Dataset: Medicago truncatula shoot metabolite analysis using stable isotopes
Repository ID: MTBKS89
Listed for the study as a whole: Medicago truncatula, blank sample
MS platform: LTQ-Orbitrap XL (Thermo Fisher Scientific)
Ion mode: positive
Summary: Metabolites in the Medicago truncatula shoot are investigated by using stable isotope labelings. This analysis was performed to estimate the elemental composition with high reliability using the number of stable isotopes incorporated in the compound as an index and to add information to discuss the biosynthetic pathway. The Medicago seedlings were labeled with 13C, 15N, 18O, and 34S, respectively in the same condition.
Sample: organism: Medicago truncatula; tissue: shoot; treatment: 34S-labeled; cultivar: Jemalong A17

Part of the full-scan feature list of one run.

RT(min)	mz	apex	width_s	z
5.17	147.113	2.9e6	11	1
5.19	133.097	9.1e5	11	1
5.19	115.050	8.0e5	17	1
5.22	132.132	1.1e6	9	1
5.24	131.129	2.2e7	9	1
5.24	114.103	1.1e6	12	1
5.27	153.111	9.8e5	6	1
5.30	131.129	2.5e7	8	1
5.30	122.924	1.7e6	5	-
5.30	169.085	1.0e6	9	1
5.32	190.912	2.2e6	6	-
5.32	242.925	8.5e5	17	-
5.35	122.925	5.0e6	6	-
5.35	106.951	2.0e6	9	-
5.35	326.887	7.0e5	18	-
5.37	122.924	6.3e6	8	-
5.47	258.899	2.6e6	18	1
5.47	494.810	1.1e6	17	1
5.47	410.848	1.0e6	17	-
5.50	122.924	1.6e7	9	-
5.50	426.822	1.9e6	15	1
5.50	342.861	1.8e6	16	-
5.50	578.771	9.7e5	16	1
5.50	662.732	9.0e5	16	1
5.50	746.694	7.0e5	12	1
5.52	190.912	3.9e6	15	1
5.52	106.951	2.3e6	15	-
5.52	510.784	1.8e6	12	1
5.52	594.745	1.3e6	12	1
5.55	122.925	1.6e7	6	1
5.55	274.873	5.9e6	15	1
5.55	358.835	3.3e6	12	1
5.55	442.796	2.5e6	12	1
5.55	526.758	2.4e6	10	1
5.55	166.070	2.1e6	32	1
5.55	140.011	1.4e6	13	1
5.55	610.719	1.3e6	9	1
5.55	678.706	1.2e6	10	1
5.55	204.026	1.1e6	18	1
5.55	694.680	9.5e5	9	1
